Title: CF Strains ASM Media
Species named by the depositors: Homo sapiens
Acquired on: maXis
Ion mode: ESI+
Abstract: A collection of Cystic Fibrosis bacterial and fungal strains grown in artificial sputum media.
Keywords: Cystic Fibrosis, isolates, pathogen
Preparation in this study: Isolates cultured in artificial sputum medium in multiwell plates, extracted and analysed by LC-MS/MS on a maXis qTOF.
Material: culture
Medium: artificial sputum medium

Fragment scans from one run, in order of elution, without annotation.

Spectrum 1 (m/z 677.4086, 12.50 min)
87.044 318, 256.239 91, 270.987 105, 273.220 173, 292.292 143, 292.939 117, 309.186 98, 369.399 117, 374.129 140, 440.322 100, 445.317 119, 461.263 115, 507.528 107, 613.482 124, 619.538 107, 631.412 103, 632.415 215, 632.964 119, 638.341 93, 675.481 107, 675.650 147, 677.406 1000

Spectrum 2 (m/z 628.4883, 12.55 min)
90.097 65, 90.976 60, 117.093 48, 166.095 49, 211.078 48, 285.226 49, 313.274 55, 314.280 57, 355.061 49, 453.216 51, 493.264 55, 496.381 74, 517.767 57, 520.569 70, 524.051 58, 560.502 1000, 561.504 532, 561.667 59, 562.504 57, 589.473 56, 625.196 58, 626.598 75

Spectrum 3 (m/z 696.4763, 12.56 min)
87.050 127, 101.074 108, 157.122 123, 186.122 118, 203.130 112, 247.163 129, 258.161 169, 285.169 99, 300.317 104, 351.087 91, 417.253 125, 477.333 104, 539.364 102, 560.503 1000, 561.503 603, 629.518 99, 631.519 116, 635.512 106, 639.492 97, 654.412 110, 693.549 99, 693.661 93

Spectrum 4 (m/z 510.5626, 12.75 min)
106.067 130, 177.034 117, 204.972 130, 227.855 119, 241.051 135, 254.285 268, 257.274 176, 257.312 128, 258.283 117, 270.320 130, 271.317 151, 282.315 114, 283.263 181, 309.330 165, 318.785 128, 338.384 114, 399.229 117, 492.548 286, 494.510 124, 508.584 840, 509.057 149, 510.560 1000

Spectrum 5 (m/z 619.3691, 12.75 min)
158.967 194, 165.052 137, 213.131 164, 215.112 189, 264.259 154, 341.900 221, 425.418 183, 458.301 140, 458.918 154, 523.456 135, 531.335 159, 541.024 154, 557.999 146, 560.387 151, 560.504 243, 561.536 186, 562.526 129, 566.601 132, 573.356 307, 616.583 216, 617.591 191, 619.363 1000

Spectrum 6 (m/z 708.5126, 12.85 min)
156.145 71, 387.234 99, 439.206 229, 495.269 818, 496.270 254, 547.172 69, 551.327 902, 552.331 361, 553.339 102, 556.047 74, 573.030 83, 593.854 88, 598.645 83, 607.394 947, 608.396 560, 609.404 239, 626.037 73, 663.453 1000, 664.457 394, 665.461 99, 666.481 77, 705.454 97

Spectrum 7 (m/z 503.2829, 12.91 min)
227.090 122, 261.146 81, 399.232 166, 411.269 108, 417.241 83, 447.454 58, 451.783 113, 456.375 136, 457.273 313, 457.458 53, 458.283 191, 460.286 78, 464.693 111, 473.143 104, 501.336 244, 501.434 150, 501.516 226, 503.283 1000

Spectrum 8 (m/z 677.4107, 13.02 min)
439.201 169, 495.267 664, 496.272 146, 551.329 1000, 551.417 46, 552.334 306, 607.392 715, 608.393 153, 663.454 464, 664.453 163, 677.409 115

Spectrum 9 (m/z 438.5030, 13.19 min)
90.978 130, 158.965 260, 162.999 88, 176.067 150, 178.115 90, 202.115 108, 215.082 101, 215.254 156, 230.119 75, 242.287 104, 285.152 132, 285.307 97, 301.140 110, 313.180 84, 334.166 77, 371.147 90, 373.168 123, 383.211 97, 383.363 86, 406.449 119, 436.285 93, 438.505 1000

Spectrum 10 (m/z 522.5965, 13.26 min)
115.966 93, 124.996 52, 125.136 51, 184.072 95, 184.120 77, 230.158 55, 231.738 64, 241.004 58, 264.276 70, 269.225 99, 270.316 77, 275.283 58, 284.931 95, 298.345 80, 364.323 66, 406.228 48, 490.657 49, 495.831 56, 520.529 69, 520.565 62, 520.937 51, 522.595 1000

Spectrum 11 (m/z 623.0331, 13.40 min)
202.876 241, 229.017 249, 264.882 257, 271.808 229, 286.130 233, 291.935 249, 303.026 249, 329.946 261, 330.994 233, 351.958 282, 384.885 233, 433.995 404, 457.000 261, 461.163 290, 467.701 318, 475.998 265, 478.979 241, 540.007 1000, 541.011 694, 577.539 273, 602.021 269, 623.033 563

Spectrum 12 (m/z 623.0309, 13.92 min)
87.010 197, 125.994 306, 185.031 194, 196.988 201, 311.945 290, 331.955 306, 334.962 191, 351.012 185, 351.955 226, 376.276 188, 396.946 188, 413.972 322, 440.855 204, 455.987 255, 475.989 197, 477.987 293, 505.988 201, 532.699 201, 540.003 1000, 558.010 341, 564.798 201, 623.032 869
